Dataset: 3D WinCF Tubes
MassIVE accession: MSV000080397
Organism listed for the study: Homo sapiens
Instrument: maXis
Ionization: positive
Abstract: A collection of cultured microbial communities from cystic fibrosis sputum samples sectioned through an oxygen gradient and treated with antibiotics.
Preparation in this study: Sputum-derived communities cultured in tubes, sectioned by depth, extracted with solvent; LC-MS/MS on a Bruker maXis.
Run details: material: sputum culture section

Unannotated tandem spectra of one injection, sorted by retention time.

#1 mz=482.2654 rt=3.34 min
482.2643|100.0;417.0703|29.0;400.3373|45.4;360.9395|32.2;354.1699|29.5;350.1337|38.8;340.0821|25.7;334.9656|25.1;300.1948|33.9;285.1074|26.8;267.1403|27.9;255.0127|38.2;253.0262|31.7;236.0284|27.9;235.8879|32.2;221.0762|30.1;212.0838|30.6;207.0821|28.4;201.0986|36.6;200.1020|27.3;176.0843|25.7;167.1100|37.2;166.1185|30.6;153.0009|25.7;121.0453|26.8;120.0718|26.2;118.0804|27.3;84.0404|39.9

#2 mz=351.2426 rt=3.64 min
335.1331|7.5;294.0206|8.8;291.0795|7.1;277.1121|7.0;270.0562|7.4;202.1042|8.4;193.1365|9.1;192.0438|7.0;191.0755|35.1;173.1293|7.1;162.0976|8.4;162.0402|7.7;161.0423|13.0;160.0791|7.5;160.0393|100.0;152.0852|6.9;149.0653|7.8;146.0549|7.6;145.0444|6.7;142.0302|13.0;140.0344|7.0;129.1194|8.2;128.9952|7.1;122.0975|7.9;121.0782|7.6;115.0329|13.0;114.0315|21.9;102.0928|7.9

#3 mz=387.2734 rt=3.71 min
339.2068|10.3;300.0126|13.4;299.1730|12.3;293.8776|9.5;283.8437|10.1;282.8499|12.8;260.1591|12.1;245.1582|13.6;238.9051|12.1;231.1161|11.3;231.0889|9.7;227.1592|9.3;213.0607|9.9;208.1221|11.3;207.0967|9.7;206.1335|12.5;206.0767|11.9;205.1279|100.0;193.1173|9.5;178.1178|32.8;161.0970|11.5;149.1018|10.9;149.0145|9.9;138.9639|11.5;123.1113|15.0;121.0760|13.0;84.9010|13.2;52.9401|14.2

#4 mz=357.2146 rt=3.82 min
324.2150|17.2;283.1844|9.7;272.0265|11.0;270.9686|9.7;254.9019|11.0;250.1581|18.3;240.1665|14.3;216.1198|100.0;203.1126|12.9;202.1058|30.2;184.1260|20.1;184.0682|11.6;176.0896|11.9;159.0628|37.6;145.0453|15.5;143.0916|37.5;139.1186|9.7;130.0314|10.3;128.0999|11.9;126.0478|21.9;123.1130|29.0;116.0373|11.0;105.1077|9.7;102.0828|19.4;99.0375|16.1;84.0751|10.8;77.0306|9.7;53.9985|10.7

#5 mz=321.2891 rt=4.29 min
238.0916|11.4;234.1877|28.2;233.2213|12.7;233.1859|100.0;217.1576|17.8;211.8409|11.6;202.0999|21.4;184.1195|9.9;176.1426|11.7;175.1152|10.0;167.9583|10.6;161.0869|11.4;159.0659|15.1;157.0853|9.7;145.0486|19.1;143.0904|14.6;126.0478|10.0;123.1101|20.3;121.0608|10.2;115.0479|10.6;112.9889|12.5;109.9936|13.8;102.0869|10.0;100.0464|11.2;99.0408|29.5;87.0355|11.9;84.0753|12.5;82.9397|12.7

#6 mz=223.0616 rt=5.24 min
214.9821|11.1;211.0145|9.3;209.0083|100.0;208.0333|10.9;207.0108|12.5;198.9931|9.3;198.9668|10.3;196.9735|20.0;193.0009|10.0;191.9979|10.7;190.9974|62.5;180.9744|9.8;178.9610|15.5;176.9906|12.3;171.0121|20.1;162.9696|16.6;161.0592|10.5;153.0209|11.6;150.9353|9.6;137.0141|11.8;130.9830|9.4;128.9276|10.0;119.0829|12.8;114.9966|9.6;107.0632|13.9;105.0589|14.8;89.0332|13.7;46.0203|15.1

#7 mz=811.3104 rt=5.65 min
809.5322|3.6;713.9257|4.3;670.7690|3.8;667.0706|4.8;622.6622|4.1;604.6301|4.1;575.2958|4.2;549.0125|3.5;506.0717|4.3;453.3537|5.1;428.2771|5.0;428.1474|4.1;427.1372|9.2;426.2231|3.9;426.1386|28.0;425.2206|4.8;425.1367|100.0;421.3366|4.4;410.1642|3.8;409.1601|12.1;387.2736|5.6;296.1451|4.2;267.8106|4.5;225.1178|5.8;184.0711|5.0;162.9951|4.1;141.0929|3.7;134.9972|3.5

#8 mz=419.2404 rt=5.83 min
419.2408|100.0;400.1947|5.0;372.1209|5.9;349.1343|4.7;338.2082|5.6;336.1459|6.1;319.1813|5.0;295.0067|5.8;269.1331|5.8;268.1268|7.3;267.1634|5.4;265.1074|6.1;260.0598|5.8;242.0618|7.2;232.1661|5.8;221.1925|7.8;203.1394|6.2;200.9552|6.1;187.0741|4.8;186.9137|6.1;163.1168|7.1;161.1147|6.0;160.0768|6.1;136.1080|6.4;135.1103|5.8;123.1123|7.5;102.0929|6.0;91.0517|6.0

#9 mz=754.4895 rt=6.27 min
752.4988|9.9;717.1365|10.2;617.5233|8.6;591.2333|8.9;572.4902|9.3;545.2688|8.8;505.1414|8.4;501.0439|8.6;494.1973|8.9;453.1415|8.4;439.1908|14.2;438.1980|25.7;437.2725|11.5;437.1902|100.0;414.7721|8.2;411.1930|9.3;397.2137|8.2;396.7780|8.2;345.1232|8.2;338.1606|11.1;313.1266|12.6;306.8513|10.4;304.9113|11.3;270.9195|8.2;221.1415|13.0;194.9366|10.6;184.0682|11.1;84.0733|12.0

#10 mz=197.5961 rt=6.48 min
189.0559|12.6;187.0414|12.4;182.9937|19.6;181.9883|19.9;178.1136|9.9;177.0780|12.2;175.1414|11.5;173.0222|12.9;171.0458|9.9;167.0706|9.3;165.9419|12.0;165.0827|100.0;163.9734|18.3;163.0837|19.0;162.0800|9.5;157.9960|12.4;157.0670|23.5;156.0740|30.9;155.0538|11.5;148.0575|9.9;139.0717|16.0;135.1125|10.4;133.0959|9.9;129.0653|12.4;91.0478|14.2

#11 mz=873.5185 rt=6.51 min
613.3449|5.4;597.3351|5.6;596.3354|33.0;595.3309|100.0;579.3536|3.6;542.3195|3.1;539.2700|11.7;354.1635|4.3;353.1624|8.9;336.1512|3.8;335.1494|5.2;317.1441|4.1

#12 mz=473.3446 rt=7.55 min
473.3409|100.0;470.3667|19.4;414.2577|18.4;353.2578|25.5;345.2387|36.4;321.2299|19.4;313.2847|23.5;304.1549|23.1;265.0780|22.1;264.1643|32.0;263.1429|17.7;262.1474|24.8;244.9309|24.1;236.1704|37.1;234.1479|36.1;228.1699|22.1;223.0914|21.8;221.1118|18.4;218.1550|21.4;215.0091|23.5;205.0840|24.8;190.1598|20.8;181.0438|22.1;165.0876|19.0;162.1203|18.4;147.0793|20.8;120.0784|21.4;91.0440|23.1

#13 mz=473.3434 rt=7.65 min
473.3468|100.0;394.3233|14.2;385.2303|11.9;357.1661|11.5;352.3586|12.6;313.2114|12.4;303.1613|13.7;290.2497|11.7;270.1841|12.2;239.0897|13.5;231.1013|12.2;225.0730|22.1;217.1192|14.8;215.0153|12.6;213.0697|13.0;208.1395|11.5;205.0850|15.7;197.0770|12.4;192.1739|14.6;184.0742|14.2;167.1273|16.4;161.1829|11.7;156.1376|11.5;153.1095|13.5;152.1492|15.3;152.0730|13.7;151.0722|29.2;121.0981|12.2

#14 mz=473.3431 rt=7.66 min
473.3425|100.0;441.0575|11.6;425.2132|11.6;419.2863|15.1;346.2098|14.7;345.2266|13.6;328.8060|12.3;280.1318|13.8;256.1253|17.8;253.1372|11.6;252.1482|11.4;217.1131|13.6;211.0520|15.4;195.0636|13.2;193.0551|13.4;190.1536|12.9;184.0574|12.9;183.0959|16.2;179.1791|11.4;179.0647|14.3;171.0666|14.7;159.1149|11.6;156.0704|11.6;151.0745|12.3;121.0936|12.7;101.0630|14.0;89.0519|14.0;86.0903|12.7

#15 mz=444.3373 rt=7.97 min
444.3370|100.0;441.3042|13.4;424.4514|9.2;385.2848|10.1;385.1522|9.8;381.1754|10.5;339.2694|11.7;338.0692|11.1;319.9241|11.9;315.2233|10.1;297.9059|15.9;280.1653|9.4;253.9794|11.1;244.8690|11.9;240.1328|11.5;239.1327|10.9;226.1242|9.8;218.0692|9.6;184.0791|9.9;176.0135|11.5;169.0913|9.8;164.1034|9.8;162.0497|11.9;158.0336|11.5;137.0513|9.8;136.9559|10.7;119.0786|9.4;109.0948|14.2

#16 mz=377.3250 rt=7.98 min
360.7470|30.6;349.2714|23.6;329.8338|24.0;316.2188|25.3;294.1705|25.8;245.1860|24.5;196.1261|24.5;195.1113|23.1;195.0861|67.2;185.0889|31.4;182.0792|91.3;181.0999|24.5;173.1371|27.1;171.1123|25.8;160.0891|27.5;157.0951|26.6;151.0133|24.0;147.1107|24.5;144.0864|23.1;143.0835|100.0;140.0085|24.0;136.9259|27.1;131.0443|25.8;129.0661|31.0;128.0564|25.3;127.0742|24.5;116.0564|31.4;91.0520|28.4

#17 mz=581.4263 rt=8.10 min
523.3792|6.9;483.2548|7.0;467.1914|6.6;409.4050|8.9;408.3599|7.9;407.1721|6.5;389.2549|7.2;345.2375|7.7;337.2763|6.8;334.2349|8.5;303.2081|36.9;303.1435|9.3;302.2070|100.0;264.2652|7.7;256.1273|9.8;240.1787|6.5;226.0459|8.6;215.1432|7.9;207.9929|7.5;201.1467|6.4;191.0909|7.0;190.0849|8.0;185.8253|8.0;184.0654|17.6;151.1257|7.7;136.1079|6.8;98.9814|7.5;86.0884|6.6

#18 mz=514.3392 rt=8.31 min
512.3608|15.9;412.2903|15.5;402.1935|14.5;363.1666|15.7;326.1693|16.7;324.1870|14.7;313.2076|15.7;299.2110|16.4;279.1645|16.9;270.1087|20.8;258.2645|15.9;253.0776|15.2;251.0899|100.0;251.0415|16.7;236.0593|14.5;215.1580|15.9;205.0831|43.7;190.1701|17.2;187.0709|18.4;181.0475|24.9;179.0692|19.6;162.0952|18.6;151.1332|14.7;150.1402|14.2;143.1712|14.2;140.0910|15.0;123.0770|16.2;113.0544|14.5

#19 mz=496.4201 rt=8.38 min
494.2803|22.9;493.2798|32.6;441.2169|20.2;435.2683|20.2;353.2786|20.4;323.1414|26.1;283.1727|30.3;241.1451|17.9;207.1079|18.6;206.0850|23.4;205.0853|27.3;187.0904|16.3;185.0778|100.0;183.0641|24.1;180.1221|17.2;179.1124|19.9;177.1106|23.4;168.0330|52.5;167.0676|46.3;167.0391|22.7;151.0964|16.7;151.0793|17.7;151.0089|24.5;133.0844|41.1;123.0759|20.6;95.0768|19.7;90.0577|16.5;89.0538|26.6

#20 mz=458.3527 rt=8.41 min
458.3506|100.0;438.3298|22.6;401.1411|14.6;386.4203|17.2;371.8289|18.3;349.2765|15.5;345.1819|16.6;325.2969|18.0;288.1362|16.0;270.2194|18.6;238.1004|15.2;223.1322|15.8;217.1567|18.6;209.1181|18.9;207.1050|18.3;191.0396|17.2;184.0706|18.6;153.0845|14.3;149.1308|18.9;149.0919|23.2;148.1178|15.5;145.0850|18.0;144.0739|16.3;136.0800|18.9;132.0954|14.9;127.0741|16.0;111.0509|17.8;104.9507|18.6

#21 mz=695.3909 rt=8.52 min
695.3887|100.0;633.3683|12.0;613.1740|10.6;590.3151|11.2;551.4907|23.9;549.4806|11.4;531.2352|13.3;374.1712|11.6;366.1855|9.9;359.2084|11.0;330.3541|10.8;313.1652|12.9;282.2784|10.1;282.1415|9.9;280.1550|11.2;264.2793|11.4;261.0608|11.0;256.2429|10.1;253.0707|10.8;240.2311|11.2;198.0518|11.4;155.0612|11.4;135.1185|11.6;116.0329|10.6;96.0778|10.2;95.0788|24.3;94.9025|11.2;93.0639|10.8

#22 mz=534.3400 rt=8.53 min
534.3387|100.0;495.3511|2.1;479.2781|2.6;478.2845|4.2;475.3060|2.6;473.2910|2.3;442.3775|2.5;423.2150|12.7;422.2675|4.7;422.2151|24.8;422.1483|2.3;335.2119|3.4;319.1775|2.5;279.1536|2.4;250.0722|2.2;243.1732|2.3;222.1143|2.6;221.1146|3.4;214.0803|2.7;206.2050|2.5;194.0826|2.5;185.0788|3.8;169.0781|2.2;145.1019|2.4;140.0697|2.6;139.0701|2.1;135.0755|2.3;106.0596|2.6

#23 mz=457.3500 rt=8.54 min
457.3487|100.0;455.3526|7.2;411.6686|6.8;399.3081|7.3;337.2070|5.7;333.7772|6.4;312.8732|5.5;305.2758|5.6;268.2983|6.2;268.0835|7.3;259.2440|6.2;213.1825|5.4;208.1249|5.9;206.1907|5.4;199.0462|5.7;183.1119|6.2;181.0411|5.5;177.1650|5.4;163.1141|6.1;157.0677|6.0;149.1236|10.5;149.0581|8.1;144.0979|5.3;135.0871|6.1;135.0386|5.4;121.1025|5.7;111.1097|6.5;85.0348|8.3

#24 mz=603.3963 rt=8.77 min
603.3966|100.0;601.3657|13.0;560.3923|11.0;543.3789|29.8;521.4019|20.6;492.2704|10.4;491.2717|11.2;489.3651|9.9;418.3072|11.8;409.2700|19.2;390.1879|10.4;389.1990|28.1;387.2660|14.2;362.2027|9.1;361.2072|21.5;349.2080|11.1;335.2144|13.0;333.1507|13.4;325.2050|10.0;280.2062|13.5;279.2095|12.6;239.0902|15.2;223.1444|13.1;191.1744|9.4;151.0425|8.9;137.1255|10.2;124.0810|10.7;121.0715|15.4

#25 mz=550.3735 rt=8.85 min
490.3251|20.1;489.3231|46.3;437.2129|25.3;434.2877|19.3;392.2460|29.5;379.2306|30.3;378.2287|37.7;377.1890|66.9;364.1675|19.6;336.1835|31.9;322.1635|29.2;285.0073|25.3;281.0543|20.7;277.1609|40.5;276.1594|100.0;259.1501|23.4;258.1480|44.1;245.1086|19.6;235.1327|39.4;225.0717|31.9;217.1196|35.0;216.1315|21.2;207.1026|19.3;190.1210|20.1;171.1136|24.8;133.0983|20.1;121.0950|22.9;79.0450|21.8

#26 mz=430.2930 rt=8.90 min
430.2919|100.0;331.1893|3.1;320.1714|3.2;319.1685|13.1;318.1677|29.4;311.2895|4.0;261.9898|3.4;229.1981|3.3;217.1599|3.3;200.0403|3.2;195.1364|5.3;195.0612|4.8;186.0124|3.0;184.0708|3.5;183.0958|4.0;182.0563|3.8;175.1110|3.1;174.1326|2.9;166.0800|3.1;149.0552|7.4;139.0700|7.7;135.1014|3.2;135.0548|3.5;121.1001|3.5;121.0432|3.2;111.0403|4.2;109.0594|3.9;95.0818|3.5

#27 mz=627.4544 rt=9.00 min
572.3950|11.1;569.4030|11.2;518.2702|22.4;517.2887|12.2;463.3063|12.5;440.4208|10.4;422.2614|10.0;421.2585|36.3;410.2612|10.0;381.2303|10.1;369.3091|10.6;340.1739|11.8;327.2253|14.8;326.1618|9.7;308.1477|53.6;294.1638|9.9;290.1384|21.8;280.1555|17.0;278.1367|10.4;269.0995|100.0;262.1370|22.1;252.0871|12.5;251.0900|78.9;233.0809|26.6;224.0973|10.7;223.0931|20.0;216.1339|11.6;205.0837|32.7

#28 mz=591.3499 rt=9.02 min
591.3489|100.0;589.3936|9.4;532.3419|16.3;531.3254|15.9;420.2028|13.2;419.2045|17.1;351.1596|15.5;350.1618|25.7;322.1667|22.7;311.3080|9.6;304.1547|12.7;288.1536|9.4;286.1438|18.6;283.1387|13.4;282.2753|9.6;282.1420|14.1;281.1372|25.1;276.1590|12.1;264.1319|12.0;263.1551|10.5;263.1261|47.7;240.1728|10.2;235.1302|54.2;227.0994|9.6;219.1331|9.4;217.1169|14.2;190.1204|16.3;168.0321|14.0

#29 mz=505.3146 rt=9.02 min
505.3108|100.0;503.3018|17.1;446.3084|15.3;396.2201|16.4;395.1987|13.9;393.2383|12.1;391.2864|13.0;385.2496|12.1;311.2897|15.9;293.2034|14.4;283.0841|13.0;256.1731|11.8;251.1556|13.2;238.1143|12.5;237.1096|47.1;225.1027|14.4;210.1163|12.8;209.1156|13.0;203.1735|13.4;199.0912|12.3;179.0993|12.1;171.0927|14.4;168.0331|16.2;151.0673|13.7;131.0900|20.5;120.0850|13.4;119.0785|15.5;71.0079|14.6

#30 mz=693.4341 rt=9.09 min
693.4332|100.0;691.4945|11.7;691.4755|12.7;691.4460|13.1;690.4999|14.7;690.4422|11.4;552.4979|14.3;551.4970|15.1;550.4885|58.7;549.5639|9.4;549.4889|57.5;470.1609|8.3;395.2628|8.2;361.1929|9.3;349.1809|9.0;313.2741|8.0;311.2474|10.3;282.2709|12.9;282.1402|8.1;239.2359|10.3;237.2169|9.8;233.1726|7.8;185.0768|12.8;184.0709|26.1;120.9601|12.0;117.0823|8.5;97.0937|7.9;96.0388|8.0

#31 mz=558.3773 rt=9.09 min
558.3790|100.0;465.2686|6.8;453.3431|6.8;449.2108|7.1;447.2578|8.9;446.2526|37.2;428.2428|8.6;337.0757|6.8;334.1248|13.8;323.2032|6.8;321.2193|9.1;318.1272|7.9;297.0895|8.5;279.0860|16.1;261.0806|16.3;255.2383|7.3;252.1292|6.8;239.0866|9.4;237.0746|15.9;233.0799|16.7;205.1360|7.6;189.0851|11.8;175.0868|8.0;160.8270|7.1;159.0672|7.4;141.0856|7.9;101.0610|7.4;99.0585|7.4

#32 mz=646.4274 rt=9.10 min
646.4278|46.3;644.5212|11.4;644.4133|100.0;643.5256|17.3;590.3996|9.2;589.3735|8.9;587.3466|9.3;586.3998|11.5;585.3912|7.0;584.3898|21.5;557.4041|8.0;533.2925|9.2;532.2981|19.8;472.2651|16.0;365.2930|6.8;340.1740|6.2;323.1094|10.1;320.1472|8.8;306.1378|6.7;284.1160|7.6;283.1194|14.8;265.1083|7.3;261.1188|6.3;247.0950|10.6;246.1426|8.8;219.1015|9.6;215.1054|6.1;157.0952|6.5

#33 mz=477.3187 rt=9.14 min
477.3183|100.0;475.3803|12.8;475.2992|13.7;413.2960|11.2;366.2015|24.0;365.1954|37.2;364.2142|12.8;347.1483|31.3;326.3022|16.4;290.2122|13.5;263.2012|13.7;252.0852|16.4;239.1449|13.5;233.0423|14.4;213.2088|11.4;211.1125|11.4;186.1047|20.1;173.0929|16.0;171.0849|18.9;163.1066|14.2;155.0093|11.6;154.0727|12.1;145.0661|11.9;141.0834|11.2;128.0600|13.5;98.9775|11.6;98.1072|13.2;93.0620|14.6

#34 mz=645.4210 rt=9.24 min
645.4276|100.0;643.5394|35.1;643.4426|25.3;642.6053|24.0;618.4358|26.0;585.3859|49.6;584.3936|69.4;568.4215|61.5;483.3557|23.6;474.3133|28.8;473.2933|24.0;472.2599|37.8;456.2889|62.1;431.2644|25.3;422.1527|25.0;392.2859|37.2;372.2378|31.6;320.1492|31.9;319.1777|29.5;293.1761|27.8;291.0696|24.6;284.1118|42.7;283.1165|29.5;267.0837|25.7;265.1040|26.0;263.1116|24.3;192.7695|25.7;149.1335|24.3

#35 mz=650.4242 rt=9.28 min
650.4199|100.0;648.3897|10.6;592.4086|13.4;591.4013|16.1;590.4017|57.7;569.4241|22.9;568.4179|47.2;539.2967|10.2;479.2652|9.7;478.2759|20.9;457.3030|15.2;456.2927|13.3;439.2868|9.3;435.2810|9.7;396.2696|10.4;351.2978|12.5;344.1725|15.6;334.1624|11.7;326.1622|31.0;306.1697|9.0;304.1534|13.8;300.1613|10.4;288.1576|12.0;264.2685|23.0;239.1445|9.2;213.1243|9.0;182.0722|13.4;140.0649|9.6

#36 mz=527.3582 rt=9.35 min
525.3593|11.0;356.2343|9.4;282.1781|9.9;251.1079|9.5;240.1263|10.4;226.0759|19.6;225.0738|100.0;211.0580|23.3;210.8813|11.0;207.0648|35.4;202.0612|9.5;201.0706|10.7;198.0808|21.0;197.0783|35.0;189.0519|35.9;185.0787|30.7;184.0735|10.5;180.0685|11.5;179.0665|68.1;162.0647|10.7;161.0568|16.5;151.0720|17.5;134.0631|12.9;133.0601|13.4;127.0361|9.4;107.0775|9.4;105.0649|11.5;86.0940|10.4

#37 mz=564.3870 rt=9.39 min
564.3882|100.0;505.4447|15.1;505.3709|29.7;504.3687|75.4;495.3999|15.8;493.5920|14.6;483.3843|24.6;482.3860|65.2;452.2671|34.6;394.2408|14.6;393.2469|27.6;392.2437|36.0;371.2617|28.1;370.2578|76.6;341.1573|14.4;322.1977|16.2;280.1184|21.1;258.1334|29.5;248.2492|16.0;244.1340|14.1;241.1317|14.4;240.1249|38.5;218.9388|16.5;218.1098|19.7;183.0609|14.8;151.1111|14.4;130.8851|14.4;128.0644|13.9

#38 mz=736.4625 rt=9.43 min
736.4569|40.6;734.5518|12.4;733.5225|13.0;697.4811|26.3;695.4590|36.9;680.4926|14.9;676.4344|18.1;654.4571|33.4;599.5019|30.0;598.4910|13.2;597.4833|32.2;594.4385|16.8;577.5213|19.2;576.5140|14.3;575.5024|23.0;549.3293|12.7;524.3250|15.2;482.3066|26.5;387.2292|16.5;379.1982|16.3;378.1886|13.9;313.2738|19.2;186.0703|15.5;185.0724|15.7;184.0701|100.0;164.0054|86.0;120.9620|38.2;81.0648|15.2

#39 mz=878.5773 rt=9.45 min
750.4247|6.6;749.4235|22.5;732.4120|13.9;731.4129|14.1;694.3688|12.4;693.3638|25.2;675.3524|16.4;639.4180|8.1;638.3055|29.5;637.3017|38.4;619.2916|12.4;583.3646|20.7;583.2391|9.1;582.2396|23.8;581.2361|45.2;564.2285|9.7;563.2276|17.0;529.2979|8.7;528.3043|33.1;527.2977|100.0;472.2403|24.8;471.3022|9.4;471.2379|47.0;417.1737|7.7;416.1750|14.8;415.1740|64.9;219.1756|10.3;184.0719|11.7

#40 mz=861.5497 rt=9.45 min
858.5568|9.9;843.5261|7.8;749.4229|7.0;732.4135|7.7;731.4195|24.6;693.3685|10.4;675.3534|17.5;639.3199|8.3;638.3038|10.4;637.3032|16.3;620.3027|9.5;619.2850|20.0;582.2404|10.1;581.2380|27.5;577.5140|7.2;575.5054|6.9;564.2305|9.0;563.2252|19.0;529.3069|12.4;528.3039|29.8;527.3011|63.3;472.2361|15.6;471.2361|95.7;463.2994|8.3;416.1757|20.5;415.1747|100.0;259.1634|10.4;184.0703|13.4

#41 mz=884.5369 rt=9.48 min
884.5289|100.0;882.6400|19.3;866.5500|27.9;826.6522|18.0;824.5709|18.4;810.6453|19.3;748.4902|23.6;745.5021|18.7;695.3613|21.0;634.3422|19.0;605.5482|19.0;583.2606|20.7;569.2317|18.4;558.4744|18.7;552.5140|18.0;550.2465|20.7;549.4850|24.3;519.3486|19.3;480.2224|27.5;464.3044|39.7;460.2566|28.5;424.3484|20.7;422.2136|20.0;391.1475|22.9;347.1867|18.0;245.9243|18.7;184.0648|38.4;164.0049|21.3

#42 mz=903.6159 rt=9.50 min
843.5468|4.5;762.4927|6.1;738.6136|4.7;688.9438|4.5;635.3734|4.2;575.4992|5.8;546.3687|5.8;505.3596|7.2;475.6590|5.5;465.3137|13.3;464.3623|4.3;464.3068|21.8;463.3017|100.0;401.1888|4.2;384.1844|4.9;383.0708|4.4;293.2130|6.9;283.2039|5.4;277.2210|4.4;275.2750|4.2;268.8030|4.7;261.1311|4.5;247.1664|5.6;190.1149|5.4;143.8783|5.3;141.0500|8.7;121.0956|4.5;110.0725|4.8

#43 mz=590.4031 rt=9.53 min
590.4022|100.0;587.6287|5.4;587.4763|5.4;587.4016|7.8;549.2498|6.1;531.3637|7.3;480.3126|7.5;479.2689|27.2;478.3350|7.8;478.2783|34.0;419.2434|9.5;413.3365|6.7;366.1528|10.8;328.2442|5.2;310.3086|5.8;279.1713|7.4;267.1261|9.5;253.0725|6.1;228.2062|5.5;225.0819|7.3;203.1027|6.8;194.1548|5.0;181.0859|5.5;181.0467|8.4;170.1242|6.8;133.0754|5.2;132.0591|5.1;90.0679|5.1

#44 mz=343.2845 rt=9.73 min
341.2603|11.7;304.1274|13.1;297.2987|9.0;287.1690|10.8;284.1252|6.8;272.2397|11.7;268.2920|7.0;265.2719|13.3;264.2677|100.0;256.1190|9.0;206.1024|6.3;202.7628|11.5;185.0756|12.2;184.0700|51.1;176.0582|10.6;152.0878|9.7;141.0904|15.5;133.0455|17.1;124.9921|12.6;107.0836|17.3;102.0447|14.4;91.8882|13.5

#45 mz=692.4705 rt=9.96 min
692.4716|100.0;690.5121|7.5;689.6865|4.8;689.5139|8.4;633.4553|31.8;632.4510|52.1;611.4722|9.9;610.4595|19.0;580.3368|6.1;551.4987|8.9;550.4912|12.3;549.4862|29.0;520.3282|11.0;498.3439|11.5;450.2838|5.3;414.2823|4.7;386.2189|6.9;340.2091|6.3;313.2768|4.4;312.2184|4.9;311.2531|5.7;285.1473|6.7;284.1468|9.4;256.1541|5.1;228.0840|6.5;184.0720|9.5;144.1053|4.6;101.0638|5.6

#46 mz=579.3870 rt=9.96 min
579.3856|100.0;577.4459|9.9;577.3728|73.4;576.4943|8.8;545.6035|10.6;535.3742|8.8;535.3234|19.8;521.3067|21.2;468.2648|11.9;466.2523|19.7;465.3355|11.2;465.2433|39.0;351.1617|9.8;335.1190|8.3;323.1285|8.3;299.1905|8.9;295.2425|10.0;267.1992|9.8;223.1384|20.9;216.1350|14.6;210.1086|8.3;208.1710|9.0;171.1005|10.8;165.0878|10.9;165.0521|9.2;137.1281|9.0;108.0797|9.5;105.0658|8.8

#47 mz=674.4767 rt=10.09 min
672.4537|20.0;617.3979|20.2;611.4681|22.5;498.3351|19.5;457.2933|20.0;421.2526|19.5;419.2737|25.6;353.1581|25.0;338.3380|87.3;321.3164|21.0;311.1483|24.3;309.0960|27.2;299.1247|23.3;297.0940|69.7;294.1304|25.8;289.1435|39.5;279.0830|78.6;261.0713|27.9;255.0813|28.1;239.0886|100.0;237.0744|33.1;236.0957|19.5;233.0797|44.3;217.0865|26.0;209.0764|25.6;193.0814|22.0;177.0891|24.7;101.0650|19.1

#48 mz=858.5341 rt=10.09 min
858.5354|14.2;843.5317|5.6;787.4730|5.0;732.4188|6.7;731.4173|19.8;693.3554|11.2;675.3528|21.9;637.2984|22.5;619.2888|26.6;583.3624|8.2;582.2388|9.3;581.2365|28.9;564.2328|7.5;563.2267|28.3;528.3049|15.6;527.2997|90.6;472.2397|14.6;471.2367|89.7;420.1972|7.0;419.1866|5.4;416.1783|19.0;415.1754|100.0;381.1482|5.8;379.1960|7.9;378.1926|14.3;363.1372|7.1;219.1696|5.3;149.0561|5.5

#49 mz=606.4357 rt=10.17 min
546.4087|11.7;496.3208|5.3;494.2870|8.1;493.2791|10.3;474.4159|6.8;435.2913|17.5;434.2899|28.1;433.2672|5.3;409.2642|7.3;387.2768|5.3;381.1516|7.2;325.1587|5.2;323.1654|13.9;322.1635|100.0;305.1490|5.5;304.1600|7.9;277.1618|7.6;276.1563|19.0;251.0917|10.9;233.1907|6.4;218.1217|5.3;217.1151|11.8;199.1163|5.5;162.0925|9.1;153.0477|5.4;151.1062|5.2;121.0628|5.1;119.0762|5.1

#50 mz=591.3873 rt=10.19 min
591.3870|100.0;589.4346|4.8;588.4282|4.2;533.3813|10.6;531.3655|13.4;481.2741|6.9;479.2607|26.2;419.2386|11.8;418.2325|4.2;392.2751|4.9;391.2850|5.0;335.2162|7.9;307.1072|4.6;269.1394|4.3;267.1253|4.1;214.0775|4.3;213.0731|52.7;211.0593|11.0;195.0618|18.0;193.0462|5.2;185.0764|4.0;178.0903|4.6;177.0856|13.3;167.0647|10.4;165.0531|4.6;149.0532|7.3;139.0712|4.5;121.0593|4.2

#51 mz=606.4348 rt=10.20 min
549.3156|20.3;547.4357|17.4;546.4213|16.6;493.2772|37.1;452.2702|12.0;435.2884|16.6;434.2894|33.1;323.1639|30.0;322.1625|100.0;304.1886|16.6;304.1510|15.4;279.2009|19.3;277.1613|15.2;276.1977|16.6;276.1590|28.4;269.0959|21.1;262.1379|24.9;251.0853|28.7;248.1240|16.6;244.1321|12.8;235.1315|16.9;234.1055|16.7;225.0724|18.4;217.1204|14.6;198.0798|11.5;197.0795|15.4;179.0700|17.1;121.0585|17.6
